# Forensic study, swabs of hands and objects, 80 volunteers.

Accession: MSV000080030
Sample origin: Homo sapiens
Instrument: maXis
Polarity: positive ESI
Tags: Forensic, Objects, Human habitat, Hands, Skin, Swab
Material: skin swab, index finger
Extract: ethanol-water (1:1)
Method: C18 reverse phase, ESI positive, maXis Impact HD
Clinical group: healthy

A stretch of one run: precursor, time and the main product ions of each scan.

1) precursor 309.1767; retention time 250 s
(107.0502) 5 / (127.0840) 7 / (149.1093) 6 /
(149.1263) 5 / (180.0686) 7 / (207.1650) 6 /
(235.0887) 6 / (237.1368) 6 / (261.1089) 5 /
(275.1997) 6 / (291.1862) 11 / (291.2666) 5 /
(307.1918) 6 / (309.1771) 100

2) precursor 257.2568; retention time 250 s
(95.0814) 3 / (99.0802) 3 / (118.9103) 4 /
(129.0456) 3 / (153.1586) 3 / (154.0949) 3 /
(163.0740) 11 / (164.0800) 4 / (198.0543) 3 /
(212.1998) 100 / (213.1987) 21 / (227.1229) 3 /
(257.2578) 95

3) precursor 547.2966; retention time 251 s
(132.1053) 6 / (155.0956) 6 / (164.1032) 6 /
(175.0860) 6 / (249.8019) 6 / (261.1076) 21 /
(262.1291) 8 / (309.1780) 100 / (310.1785) 18 /
(332.1352) 6 / (354.1568) 6 / (437.8275) 7 /
(459.5024) 7 / (545.2920) 8

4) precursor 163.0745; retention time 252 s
(95.0480) 34 / (105.0300) 87 / (129.0343) 20 /
(131.0495) 28 / (132.0527) 34 / (140.0019) 25 /
(140.0325) 19 / (145.0926) 32 / (161.0641) 34 /
(163.0732) 100

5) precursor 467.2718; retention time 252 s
(121.0400) 13 / (242.0955) 13 / (251.0917) 13 /
(251.1310) 17 / (293.1423) 13 / (338.6554) 14 /
(368.1605) 14 / (431.2572) 19 / (449.2615) 59 /
(450.2696) 13 / (457.9866) 13 / (465.2144) 14 /
(465.2824) 14 / (467.2751) 100

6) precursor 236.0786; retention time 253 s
(111.0474) 7 / (111.0810) 6 / (124.0390) 4 /
(137.0423) 4 / (145.0169) 10 / (146.0427) 8 /
(150.0575) 4 / (155.0681) 28 / (156.0726) 4 /
(163.0260) 8 / (214.0849) 13 / (215.0906) 6 /
(225.0784) 4 / (236.0807) 100

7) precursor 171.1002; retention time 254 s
(97.9929) 26 / (101.0249) 29 / (106.9885) 37 /
(107.0841) 29 / (111.0817) 39 / (125.1022) 24 /
(147.0483) 29 / (147.9851) 28 / (150.0088) 33 /
(153.0824) 24 / (156.0877) 33 / (165.0416) 30 /
(168.0708) 41 / (171.0991) 100

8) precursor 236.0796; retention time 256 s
(96.0527) 34 / (99.9827) 36 / (119.0015) 32 /
(129.0367) 43 / (148.0675) 31 / (155.0637) 45 /
(163.1524) 40 / (177.0513) 41 / (181.0278) 36 /
(186.0151) 36 / (193.1062) 31 / (223.0849) 41 /
(227.0992) 45 / (236.0781) 100

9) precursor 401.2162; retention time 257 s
(123.0471) 54 / (125.0968) 78 / (147.0871) 39 /
(217.0661) 31 / (231.0738) 30 / (337.2306) 37 /
(345.1729) 32 / (351.1633) 33 / (365.1539) 35 /
(383.1519) 59 / (383.2169) 42 / (384.2460) 31 /
(399.1326) 37 / (401.2124) 100

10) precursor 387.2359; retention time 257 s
(97.1051) 32 / (131.0952) 27 / (154.0926) 27 /
(171.0950) 37 / (199.1612) 32 / (201.1101) 28 /
(205.0391) 26 / (210.0450) 26 / (244.2068) 26 /
(254.1441) 28 / (283.1281) 29 / (284.2229) 27 /
(370.2602) 30 / (387.2311) 100

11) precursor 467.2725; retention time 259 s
(121.0379) 37 / (139.0550) 16 / (161.0618) 16 /
(200.1133) 20 / (211.0748) 18 / (223.1206) 17 /
(229.1319) 20 / (232.1236) 16 / (240.0864) 16 /
(251.1320) 17 / (384.7489) 17 / (431.2461) 17 /
(449.2676) 28 / (467.2743) 100

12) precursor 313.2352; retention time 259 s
(133.1035) 55 / (135.0347) 52 / (149.0585) 98 /
(171.1057) 55 / (172.1213) 61 / (180.1516) 52 /
(212.2044) 80 / (226.2074) 53 / (260.1176) 53 /
(272.1351) 51 / (277.2176) 59 / (295.2222) 100 /
(296.2215) 57 / (311.1565) 51

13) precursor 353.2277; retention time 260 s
(91.0560) 15 / (107.0421) 16 / (125.0975) 18 /
(139.1051) 14 / (151.0773) 16 / (167.0758) 15 /
(191.1416) 14 / (193.0786) 15 / (207.0909) 18 /
(248.1617) 15 / (267.1637) 14 / (311.1469) 15 /
(335.0039) 15 / (353.2262) 100

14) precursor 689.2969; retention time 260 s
(137.0658) 53 / (177.1174) 55 / (187.0821) 51 /
(192.1075) 50 / (255.0830) 49 / (259.0831) 55 /
(289.1471) 48 / (305.1657) 55 / (347.2036) 49 /
(382.1409) 49 / (388.2663) 55 / (427.2526) 53 /
(525.2936) 82 / (689.2874) 100

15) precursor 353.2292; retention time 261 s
(171.1045) 70 / (174.1430) 80 / (189.0475) 75 /
(205.1186) 85 / (209.1296) 70 / (225.0516) 78 /
(229.1046) 71 / (233.1481) 82 / (235.1161) 74 /
(239.0585) 79 / (250.1068) 82 / (263.8271) 74 /
(345.6603) 86 / (351.2064) 100

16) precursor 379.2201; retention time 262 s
(111.0419) 30 / (121.0396) 31 / (123.1176) 16 /
(165.0570) 14 / (175.0867) 15 / (199.1273) 14 /
(213.1184) 15 / (235.1192) 14 / (277.2051) 14 /
(294.1950) 15 / (361.2105) 23 / (362.2242) 29 /
(377.2409) 18 / (379.2231) 100

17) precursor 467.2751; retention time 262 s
(109.1023) 17 / (121.0385) 19 / (139.0478) 27 /
(139.1166) 17 / (199.0852) 16 / (233.1239) 24 /
(241.1516) 18 / (245.1425) 20 / (299.1288) 20 /
(331.1832) 18 / (348.1001) 18 / (387.8781) 16 /
(449.2584) 36 / (467.2744) 100

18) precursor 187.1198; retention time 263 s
(96.9626) 11 / (106.9207) 14 / (110.0721) 12 /
(129.0524) 14 / (145.9488) 13 / (157.0728) 13 /
(163.1157) 29 / (164.0676) 12 / (164.1491) 15 /
(169.9944) 15 / (176.0131) 18 / (181.1158) 15 /
(184.9698) 17 / (187.1190) 100

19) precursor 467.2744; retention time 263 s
(181.0784) 13 / (202.1006) 14 / (233.1542) 14 /
(237.1108) 15 / (275.1870) 15 / (305.1307) 14 /
(361.7957) 18 / (432.2474) 20 / (433.2571) 18 /
(448.7259) 13 / (449.2581) 18 / (450.2633) 21 /
(465.2422) 30 / (467.2711) 100

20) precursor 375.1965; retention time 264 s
(87.0512) 67 / (129.0512) 73 / (153.0924) 50 /
(186.1398) 49 / (193.1670) 50 / (195.1391) 50 /
(204.0753) 50 / (229.1403) 77 / (246.1148) 57 /
(293.2164) 100 / (299.2358) 47 / (338.2024) 50 /
(338.2280) 47 / (351.2416) 48

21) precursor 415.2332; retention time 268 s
(99.0454) 56 / (125.0917) 78 / (151.0750) 40 /
(154.0311) 42 / (181.0449) 65 / (182.0752) 40 /
(199.1417) 41 / (213.0811) 46 / (215.1288) 42 /
(222.1627) 38 / (228.1311) 51 / (399.2386) 47 /
(413.2498) 49 / (415.2311) 100

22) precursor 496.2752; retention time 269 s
(80.0517) 74 / (149.0222) 82 / (154.0952) 83 /
(155.0764) 69 / (173.0903) 69 / (197.1312) 70 /
(203.1281) 67 / (243.1426) 74 / (254.0991) 74 /
(304.1216) 80 / (337.1615) 73 / (413.2147) 75 /
(463.3165) 100 / (481.2590) 99

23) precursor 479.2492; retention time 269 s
(95.0869) 73 / (121.0422) 99 / (139.0513) 72 /
(147.0699) 76 / (171.0148) 63 / (209.1185) 68 /
(237.0775) 64 / (237.1070) 74 / (343.1854) 66 /
(351.2530) 71 / (395.2464) 80 / (417.2452) 64 /
(477.2693) 100 / (479.2519) 96

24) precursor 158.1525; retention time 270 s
(99.0706) 14 / (102.0897) 25 / (102.1149) 12 /
(104.1376) 3 / (113.9687) 13 / (125.0021) 7 /
(133.0532) 4 / (154.9577) 12 / (158.1553) 100

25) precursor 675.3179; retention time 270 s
(132.0896) 7 / (166.0907) 7 / (183.0637) 7 /
(191.1021) 7 / (199.1277) 6 / (201.0313) 8 /
(245.1484) 6 / (261.0999) 6 / (404.1648) 6 /
(472.1925) 9 / (498.1446) 7 / (628.3151) 8 /
(672.3742) 8 / (675.3192) 100

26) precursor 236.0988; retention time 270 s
(95.0831) 32 / (97.1018) 77 / (125.0989) 29 /
(126.1091) 39 / (130.9953) 28 / (135.1111) 30 /
(145.0976) 31 / (194.1548) 32 / (197.0517) 34 /
(211.9770) 31 / (215.0881) 29 / (223.0941) 30 /
(227.0618) 100 / (231.1073) 32

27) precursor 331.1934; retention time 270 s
(149.0600) 100 / (158.0913) 28 / (167.0672) 33 /
(181.0949) 29 / (183.0987) 31 / (196.0735) 36 /
(203.1225) 29 / (216.1126) 35 / (217.1572) 28 /
(226.1239) 28 / (259.0898) 32 / (272.0994) 28 /
(287.2137) 32 / (293.2315) 36

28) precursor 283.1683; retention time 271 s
(99.0804) 25 / (107.0503) 100 / (139.0654) 38 /
(155.0740) 26 / (167.0323) 25 / (189.0014) 26 /
(189.1271) 47 / (199.1099) 28 / (201.1807) 24 /
(221.1121) 26 / (227.0156) 24 / (252.1871) 25 /
(260.2077) 30 / (273.0938) 31

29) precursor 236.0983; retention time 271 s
(97.1038) 92 / (125.0943) 80 / (131.0021) 81 /
(131.0885) 80 / (135.0879) 86 / (140.1434) 89 /
(143.0767) 97 / (147.1137) 100 / (167.0246) 84 /
(209.0420) 78 / (218.1014) 72 / (218.1396) 73 /
(225.0550) 73 / (227.0515) 85

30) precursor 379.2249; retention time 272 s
(121.0377) 19 / (127.1022) 19 / (143.0981) 21 /
(151.1103) 21 / (167.0708) 19 / (173.1296) 21 /
(269.1431) 22 / (317.2005) 19 / (326.2368) 22 /
(359.2034) 18 / (361.2067) 29 / (362.2009) 28 /
(362.2219) 46 / (379.2234) 100

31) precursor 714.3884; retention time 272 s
(111.0798) 66 / (199.1185) 61 / (217.1108) 88 /
(241.1451) 60 / (254.0682) 75 / (323.1619) 59 /
(383.2649) 67 / (389.1829) 66 / (389.1979) 61 /
(401.1807) 59 / (427.1993) 62 / (630.9633) 61 /
(650.3595) 59 / (714.3945) 100

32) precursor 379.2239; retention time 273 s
(121.0372) 100 / (135.0809) 58 / (145.1240) 55 /
(153.1269) 64 / (167.0785) 62 / (194.1214) 57 /
(239.0636) 68 / (265.1822) 58 / (267.1248) 65 /
(343.2000) 65 / (362.1971) 60 / (368.2374) 60 /
(371.1614) 64 / (371.2342) 67

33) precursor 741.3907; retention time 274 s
(161.0290) 39 / (241.0793) 43 / (251.1172) 37 /
(254.1346) 38 / (261.1671) 37 / (281.1513) 39 /
(309.1898) 38 / (337.1798) 39 / (359.1531) 58 /
(395.1025) 37 / (409.2196) 43 / (505.1833) 39 /
(738.4022) 37 / (741.3953) 100

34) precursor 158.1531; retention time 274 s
(85.5682) 3 / (102.0887) 15 / (125.8167) 23 /
(140.1198) 41 / (158.1513) 100

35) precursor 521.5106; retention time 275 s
(107.0812) 44 / (117.0708) 47 / (147.0847) 46 /
(182.0563) 44 / (190.0603) 50 / (236.1050) 56 /
(281.1413) 44 / (304.1283) 49 / (409.1070) 46 /
(447.2990) 59 / (458.2554) 48 / (499.0007) 74 /
(519.2741) 100 / (519.3113) 95

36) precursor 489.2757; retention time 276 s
(139.1121) 47 / (142.1294) 45 / (177.1039) 53 /
(219.0416) 48 / (227.1251) 100 / (245.1441) 51 /
(296.1180) 45 / (349.1545) 51 / (433.2478) 55 /
(453.2501) 76 / (471.2471) 90 / (472.2682) 84 /
(475.3051) 53 / (487.3087) 67

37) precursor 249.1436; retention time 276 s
(115.1089) 28 / (131.0952) 31 / (150.1039) 27 /
(171.1238) 20 / (181.0866) 26 / (187.1283) 25 /
(191.0262) 39 / (203.1364) 39 / (204.0866) 21 /
(205.1957) 44 / (215.0820) 31 / (216.0948) 47 /
(231.1131) 39 / (249.1464) 100

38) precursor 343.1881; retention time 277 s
(97.0763) 43 / (101.0948) 40 / (105.0381) 64 /
(167.1076) 44 / (175.1467) 41 / (189.1105) 69 /
(211.1239) 41 / (228.1208) 91 / (243.0979) 100 /
(268.0677) 45 / (268.1832) 53 / (290.9957) 41 /
(324.2166) 52 / (325.2187) 66

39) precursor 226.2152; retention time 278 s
(83.0839) 27 / (114.0917) 21 / (116.9719) 20 /
(151.1115) 21 / (167.9815) 21 / (182.1073) 26 /
(189.0367) 21 / (193.0965) 21 / (194.1020) 22 /
(202.9693) 23 / (203.1070) 24 / (210.1343) 22 /
(215.1083) 20 / (226.2125) 100

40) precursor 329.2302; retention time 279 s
(105.0687) 78 / (121.1012) 84 / (135.1225) 86 /
(139.1051) 81 / (149.0925) 82 / (156.1054) 81 /
(169.0861) 78 / (181.1214) 87 / (253.9731) 87 /
(259.1535) 81 / (271.1621) 99 / (277.2054) 92 /
(295.2331) 84 / (311.2521) 100

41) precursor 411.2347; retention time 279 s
(140.1080) 29 / (193.1311) 29 / (215.1375) 28 /
(229.1108) 35 / (241.1225) 28 / (257.1509) 30 /
(263.0660) 29 / (274.1096) 29 / (287.1259) 36 /
(308.1456) 32 / (338.2755) 29 / (351.1485) 28 /
(351.2230) 28 / (411.2385) 100

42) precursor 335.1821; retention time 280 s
(125.0997) 37 / (145.1000) 35 / (161.0946) 35 /
(166.9473) 41 / (168.0742) 38 / (187.1446) 37 /
(192.1293) 36 / (210.1169) 36 / (212.1562) 37 /
(226.0878) 37 / (264.1083) 37 / (304.6762) 46 /
(314.1415) 39 / (335.1792) 100

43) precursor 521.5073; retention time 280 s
(110.0722) 44 / (125.0663) 47 / (197.0347) 50 /
(273.2446) 48 / (274.1885) 39 / (320.1028) 47 /
(325.2161) 39 / (341.2691) 55 / (376.1397) 41 /
(395.4871) 43 / (498.4882) 42 / (499.9869) 39 /
(507.4981) 51 / (519.3072) 100

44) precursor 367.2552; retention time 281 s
(105.0319) 7 / (117.1438) 8 / (125.0907) 6 /
(142.0428) 13 / (147.1239) 7 / (170.0825) 7 /
(226.2098) 7 / (237.1077) 6 / (277.1090) 6 /
(297.1380) 7 / (306.1280) 6 / (309.2408) 14 /
(352.3298) 7 / (367.2502) 100

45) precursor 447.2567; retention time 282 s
(91.0558) 15 / (109.1002) 15 / (133.0635) 100 /
(134.0682) 29 / (241.1427) 18 / (245.1391) 17 /
(246.1331) 17 / (259.1584) 22 / (265.1364) 15 /
(279.1230) 32 / (297.1298) 39 / (401.1641) 21 /
(412.1961) 17 / (430.2403) 19

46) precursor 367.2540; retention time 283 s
(115.0747) 17 / (174.0854) 18 / (209.1268) 22 /
(235.0401) 23 / (243.1485) 17 / (294.2156) 19 /
(310.2742) 18 / (313.1486) 17 / (315.2099) 18 /
(325.1766) 20 / (348.7051) 18 / (365.1270) 28 /
(365.2130) 17 / (367.2497) 100

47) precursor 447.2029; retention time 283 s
(124.0746) 83 / (125.1397) 80 / (159.0122) 81 /
(160.9860) 80 / (209.1527) 80 / (233.1578) 76 /
(290.6870) 80 / (292.1190) 81 / (299.1482) 76 /
(339.1753) 82 / (413.2548) 100 / (421.1682) 76 /
(429.2149) 80 / (445.2625) 94

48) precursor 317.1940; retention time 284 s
(101.0595) 87 / (107.0853) 61 / (129.0748) 71 /
(153.1247) 80 / (154.1246) 63 / (166.0803) 64 /
(171.1378) 95 / (233.1210) 68 / (239.1201) 61 /
(248.1021) 64 / (259.1438) 70 / (282.1787) 61 /
(299.1860) 64 / (300.1771) 100

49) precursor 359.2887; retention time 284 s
(88.0742) 24 / (115.0832) 26 / (163.0801) 33 /
(184.1328) 31 / (201.0846) 31 / (226.2157) 100 /
(227.2216) 29 / (240.2465) 26 / (256.1444) 31 /
(259.2526) 25 / (268.1880) 25 / (283.1212) 25 /
(338.1474) 24 / (341.2360) 37

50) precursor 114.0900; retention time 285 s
(81.0792) 10 / (101.5269) 11 / (103.5337) 9 /
(114.0909) 100

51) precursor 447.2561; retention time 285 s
(102.0644) 40 / (121.0397) 48 / (183.1035) 53 /
(190.1202) 48 / (193.0837) 40 / (227.1231) 44 /
(229.0652) 42 / (245.0675) 43 / (245.1358) 67 /
(342.1651) 45 / (348.1777) 40 / (385.1771) 42 /
(393.0983) 52 / (429.2465) 100

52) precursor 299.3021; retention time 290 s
(83.0864) 7 / (121.0991) 4 / (159.7980) 6 /
(220.1023) 5 / (239.2348) 4 / (240.2309) 100 /
(241.2369) 25 / (242.2376) 7 / (247.8144) 5 /
(267.1703) 4 / (268.1753) 5 / (277.1460) 5 /
(279.1286) 5 / (281.2515) 5

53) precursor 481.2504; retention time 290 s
(124.1057) 20 / (212.0841) 15 / (240.9591) 15 /
(255.0451) 18 / (268.1851) 15 / (293.1463) 15 /
(329.1177) 19 / (336.1621) 27 / (367.2617) 15 /
(398.1566) 16 / (411.1725) 18 / (437.9822) 17 /
(465.2397) 22 / (481.2502) 100

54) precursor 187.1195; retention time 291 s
(87.0067) 34 / (141.0934) 28 / (160.9989) 28 /
(163.1170) 40 / (164.1138) 25 / (175.0364) 27 /
(181.1243) 48 / (187.1203) 100

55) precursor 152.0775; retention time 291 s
(87.0234) 96 / (95.0850) 63 / (97.9912) 59 /
(106.9949) 51 / (109.1026) 75 / (111.0086) 90 /
(129.0620) 92 / (130.0369) 26 / (130.9975) 59 /
(138.0265) 100 / (147.0245) 64 / (150.0811) 93 /
(152.0784) 25

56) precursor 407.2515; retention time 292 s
(105.0666) 7 / (139.0498) 46 / (140.0539) 13 /
(149.0634) 7 / (155.1484) 10 / (251.1924) 12 /
(287.0887) 7 / (389.2618) 9 / (403.2137) 8 /
(405.1320) 8 / (405.2509) 7 / (405.2639) 10 /
(405.2729) 13 / (407.2520) 100

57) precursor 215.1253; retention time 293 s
(97.1017) 100 / (106.0537) 95 / (129.0548) 91 /
(139.8493) 89 / (161.1375) 89 / (169.1610) 82 /
(172.1187) 79 / (179.1417) 85 / (197.1464) 94 /
(197.1715) 91 / (199.0686) 92 / (199.1191) 77 /
(213.1042) 77 / (215.1268) 95

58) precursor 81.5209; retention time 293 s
(79.0164) 100

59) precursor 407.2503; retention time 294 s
(109.0692) 18 / (127.0729) 24 / (127.1042) 20 /
(139.0469) 33 / (141.0956) 21 / (149.1021) 22 /
(173.0823) 18 / (190.0739) 21 / (272.2465) 32 /
(303.1028) 20 / (348.1115) 23 / (389.1636) 22 /
(389.2106) 19 / (407.2502) 100

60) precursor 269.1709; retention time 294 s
(106.9619) 36 / (113.0557) 42 / (125.0886) 32 /
(149.1313) 38 / (150.1404) 36 / (156.1028) 33 /
(178.0578) 35 / (193.9053) 37 / (221.0970) 37 /
(223.1269) 57 / (224.1342) 37 / (247.1105) 40 /
(251.1927) 31 / (269.1678) 100

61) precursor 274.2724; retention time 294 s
(91.0502) 22 / (95.0875) 30 / (102.0565) 23 /
(106.0879) 23 / (107.0719) 23 / (125.0863) 23 /
(139.9903) 26 / (170.0619) 29 / (223.1056) 26 /
(243.0772) 33 / (255.1305) 24 / (257.1317) 28 /
(265.1140) 25 / (274.2702) 100

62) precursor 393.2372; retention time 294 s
(139.0453) 28 / (145.0497) 15 / (149.0318) 25 /
(171.1524) 16 / (172.1108) 16 / (211.0920) 16 /
(279.1150) 17 / (293.1834) 20 / (295.2011) 15 /
(375.2293) 38 / (376.2498) 28 / (391.2004) 19 /
(391.2224) 27 / (393.2355) 100

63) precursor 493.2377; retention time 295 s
(93.9734) 16 / (162.0343) 16 / (199.1496) 17 /
(209.1151) 17 / (231.1217) 16 / (239.0798) 28 /
(249.0997) 20 / (249.1192) 20 / (263.1074) 20 /
(285.1716) 18 / (422.1473) 19 / (441.2196) 17 /
(491.2526) 34 / (493.2401) 100

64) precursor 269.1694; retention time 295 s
(81.0632) 63 / (93.0661) 65 / (95.0828) 66 /
(98.1169) 100 / (117.9908) 65 / (134.0522) 86 /
(135.1199) 71 / (169.1064) 76 / (193.1169) 60 /
(195.1332) 63 / (208.0901) 76 / (223.1321) 64 /
(226.2100) 63 / (248.0109) 77

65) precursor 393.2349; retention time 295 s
(107.0872) 49 / (111.0732) 44 / (143.0406) 49 /
(161.0968) 55 / (167.0255) 48 / (217.1976) 45 /
(229.0472) 50 / (291.2257) 45 / (298.1599) 53 /
(308.1380) 44 / (335.7423) 49 / (359.2401) 47 /
(391.2048) 47 / (393.2377) 100

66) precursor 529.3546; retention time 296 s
(99.0861) 79 / (124.0810) 63 / (173.1474) 68 /
(177.1092) 67 / (192.1485) 66 / (277.1751) 63 /
(289.1405) 69 / (305.1478) 75 / (351.2521) 73 /
(373.2469) 67 / (393.2166) 100 / (468.2964) 83 /
(512.3025) 83 / (516.6672) 63

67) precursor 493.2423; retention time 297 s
(89.0619) 27 / (103.0570) 29 / (131.0860) 28 /
(148.1061) 30 / (149.0972) 31 / (261.1347) 30 /
(321.2523) 34 / (332.1860) 26 / (335.1952) 27 /
(360.3036) 27 / (477.2656) 39 / (491.2274) 26 /
(491.2632) 100 / (491.3143) 35

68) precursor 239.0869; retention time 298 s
(109.0609) 24 / (125.0352) 18 / (181.1240) 21 /
(183.8685) 20 / (184.0977) 23 / (194.1988) 19 /
(199.0320) 25 / (201.0705) 21 / (209.1297) 19 /
(215.9925) 21 / (218.1099) 25 / (222.1150) 19 /
(230.0987) 25 / (239.0881) 100

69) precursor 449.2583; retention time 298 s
(90.0590) 14 / (133.1009) 14 / (133.9557) 13 /
(207.0822) 14 / (225.1471) 14 / (313.2014) 13 /
(349.2044) 16 / (368.7713) 12 / (429.2536) 15 /
(431.2504) 26 / (432.2369) 14 / (435.9413) 13 /
(447.2816) 15 / (449.2647) 100

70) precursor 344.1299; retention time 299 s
(127.0728) 6 / (155.0690) 30 / (163.0271) 8 /
(163.0760) 7 / (214.0810) 12 / (226.2146) 9 /
(236.0715) 11 / (240.2317) 73 / (241.2346) 25 /
(251.0777) 15 / (254.2459) 28 / (273.0665) 7 /
(291.0811) 6 / (344.1299) 100

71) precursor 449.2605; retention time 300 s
(98.9813) 43 / (121.0409) 38 / (125.1003) 46 /
(133.0667) 44 / (177.0590) 43 / (203.1022) 43 /
(283.0775) 43 / (288.2719) 38 / (326.1808) 38 /
(341.2504) 38 / (431.2515) 48 / (432.2688) 38 /
(439.1928) 43 / (449.2596) 100

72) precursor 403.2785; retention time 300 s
(108.0501) 20 / (185.0563) 21 / (226.2126) 22 /
(229.1346) 20 / (257.1346) 17 / (270.2409) 100 /
(271.2431) 17 / (271.2959) 18 / (281.1609) 18 /
(289.2210) 17 / (303.1511) 18 / (327.2696) 17 /
(341.0595) 17 / (344.1429) 17

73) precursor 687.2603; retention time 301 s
(78.9598) 67 / (200.1019) 60 / (203.0824) 76 /
(279.1414) 72 / (294.2394) 71 / (340.1644) 62 /
(386.2200) 59 / (408.9498) 64 / (443.2307) 86 /
(514.2305) 73 / (575.2982) 60 / (600.1594) 70 /
(685.3123) 66 / (685.3761) 100

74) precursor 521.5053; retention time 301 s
(122.9236) 46 / (176.1187) 50 / (180.0794) 51 /
(253.1213) 46 / (267.1569) 49 / (292.7920) 53 /
(321.1526) 64 / (381.6937) 47 / (418.2562) 61 /
(492.7277) 51 / (498.4862) 96 / (507.4832) 50 /
(519.2919) 64 / (519.3363) 100

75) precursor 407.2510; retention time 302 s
(97.1075) 11 / (101.0568) 15 / (111.0502) 12 /
(121.0399) 29 / (122.0377) 15 / (123.0778) 12 /
(193.0921) 10 / (214.1295) 11 / (277.1322) 11 /
(286.1225) 12 / (389.2419) 31 / (389.2899) 11 /
(390.2437) 10 / (407.2510) 100

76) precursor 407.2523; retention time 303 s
(93.0431) 5 / (101.0603) 10 / (121.0389) 25 /
(139.0462) 9 / (174.9755) 5 / (215.1692) 6 /
(217.1947) 5 / (263.1623) 7 / (343.8405) 5 /
(389.2396) 34 / (390.2480) 10 / (390.3287) 5 /
(391.2474) 9 / (407.2554) 100

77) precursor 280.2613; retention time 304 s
(145.1022) 17 / (153.0159) 20 / (165.1203) 18 /
(183.0955) 17 / (193.1004) 27 / (193.1308) 19 /
(196.1120) 21 / (249.2366) 18 / (257.0677) 18 /
(261.2166) 27 / (262.2215) 16 / (270.1609) 20 /
(278.2508) 20 / (280.2585) 100

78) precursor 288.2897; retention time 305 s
(106.0858) 20 / (123.0492) 20 / (123.1154) 17 /
(126.0419) 16 / (167.0860) 21 / (220.1255) 20 /
(224.0627) 17 / (233.1027) 15 / (241.2396) 15 /
(255.0892) 20 / (259.0829) 18 / (259.1149) 16 /
(273.1590) 14 / (288.2862) 100

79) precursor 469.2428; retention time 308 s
(93.0720) 22 / (151.0797) 20 / (189.1214) 23 /
(217.1041) 21 / (265.1237) 18 / (282.1187) 19 /
(357.6749) 19 / (363.2455) 20 / (383.1517) 23 /
(451.2490) 20 / (453.2541) 19 / (467.1621) 29 /
(467.2593) 22 / (469.2369) 100

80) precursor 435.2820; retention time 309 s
(91.0445) 35 / (95.0499) 34 / (119.0860) 34 /
(138.0729) 39 / (139.0506) 54 / (156.0729) 36 /
(165.1260) 38 / (230.0263) 35 / (235.0827) 36 /
(277.0993) 36 / (370.1544) 35 / (405.4479) 40 /
(433.2584) 59 / (435.2850) 100

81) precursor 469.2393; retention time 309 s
(141.0932) 39 / (183.1010) 40 / (239.0832) 33 /
(249.0328) 39 / (268.0805) 34 / (289.1874) 37 /
(299.1186) 35 / (325.1693) 33 / (327.1079) 32 /
(388.8027) 36 / (425.2863) 33 / (467.2605) 53 /
(467.2709) 67 / (469.2328) 100

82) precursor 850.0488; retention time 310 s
(165.0852) 31 / (257.0678) 35 / (359.1538) 31 /
(371.1801) 29 / (385.1737) 31 / (411.9301) 31 /
(432.2439) 33 / (435.2235) 29 / (471.9477) 31 /
(500.9872) 34 / (807.9921) 100 / (808.9890) 31 /
(809.0348) 35 / (850.0452) 40

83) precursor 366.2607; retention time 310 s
(129.0569) 35 / (134.1120) 35 / (170.0876) 42 /
(174.0668) 36 / (195.0944) 37 / (210.1147) 45 /
(212.1230) 60 / (224.1250) 53 / (241.0974) 39 /
(327.1149) 43 / (348.2527) 100 / (349.2555) 50 /
(355.7072) 43 / (356.0260) 37

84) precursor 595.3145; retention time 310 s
(127.1176) 49 / (142.0226) 47 / (163.1090) 44 /
(215.1459) 48 / (244.9805) 45 / (275.1370) 45 /
(380.6534) 58 / (407.1826) 44 / (407.2147) 48 /
(444.1684) 45 / (498.3430) 44 / (546.2414) 62 /
(568.2771) 44 / (593.3397) 100

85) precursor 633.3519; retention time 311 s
(125.0941) 55 / (155.1008) 59 / (227.1296) 100 /
(238.1434) 45 / (279.2209) 48 / (351.1963) 49 /
(397.2193) 50 / (400.2209) 50 / (417.2317) 53 /
(445.2360) 55 / (538.2610) 57 / (563.3793) 61 /
(615.3327) 49 / (633.3457) 59

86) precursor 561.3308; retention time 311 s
(99.0466) 35 / (101.0608) 40 / (124.0767) 41 /
(153.1118) 37 / (164.1133) 37 / (225.1082) 41 /
(238.1587) 42 / (349.1615) 39 / (350.2582) 36 /
(363.2148) 41 / (419.1874) 48 / (477.1264) 40 /
(559.3404) 54 / (561.3248) 100

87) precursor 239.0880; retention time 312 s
(83.0910) 19 / (85.0632) 17 / (85.1072) 19 /
(101.0648) 18 / (107.0852) 19 / (109.0276) 20 /
(139.0018) 21 / (141.1569) 16 / (163.0785) 19 /
(198.0852) 23 / (223.1617) 15 / (229.0957) 18 /
(234.0658) 15 / (239.0905) 100

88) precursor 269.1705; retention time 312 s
(95.0823) 19 / (98.9734) 22 / (109.0961) 22 /
(110.0700) 19 / (119.0817) 25 / (141.1569) 26 /
(142.0724) 26 / (149.1263) 48 / (190.1177) 21 /
(217.1860) 22 / (251.1936) 45 / (252.8051) 25 /
(253.1827) 26 / (269.1739) 100

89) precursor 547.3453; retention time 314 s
(117.0922) 35 / (147.0893) 36 / (185.1132) 40 /
(239.1477) 35 / (310.1200) 33 / (387.2411) 48 /
(397.2163) 44 / (414.2369) 33 / (464.2404) 36 /
(511.3367) 46 / (529.3265) 49 / (530.3304) 35 /
(545.3174) 35 / (547.3521) 100

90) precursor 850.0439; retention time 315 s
(286.1428) 21 / (396.2383) 20 / (406.0925) 22 /
(433.1937) 19 / (453.1668) 19 / (486.2231) 19 /
(631.1971) 20 / (679.3012) 21 / (808.0052) 100 /
(808.9758) 39 / (809.0461) 22 / (817.9568) 27 /
(847.5286) 34 / (850.0532) 56

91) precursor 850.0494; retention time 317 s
(213.1359) 18 / (347.2181) 18 / (366.9754) 22 /
(373.3017) 20 / (401.1563) 18 / (451.9312) 19 /
(485.0929) 18 / (523.9466) 24 / (675.9812) 37 /
(807.9996) 100 / (808.9991) 65 / (809.9830) 20 /
(810.0272) 19 / (850.0471) 54
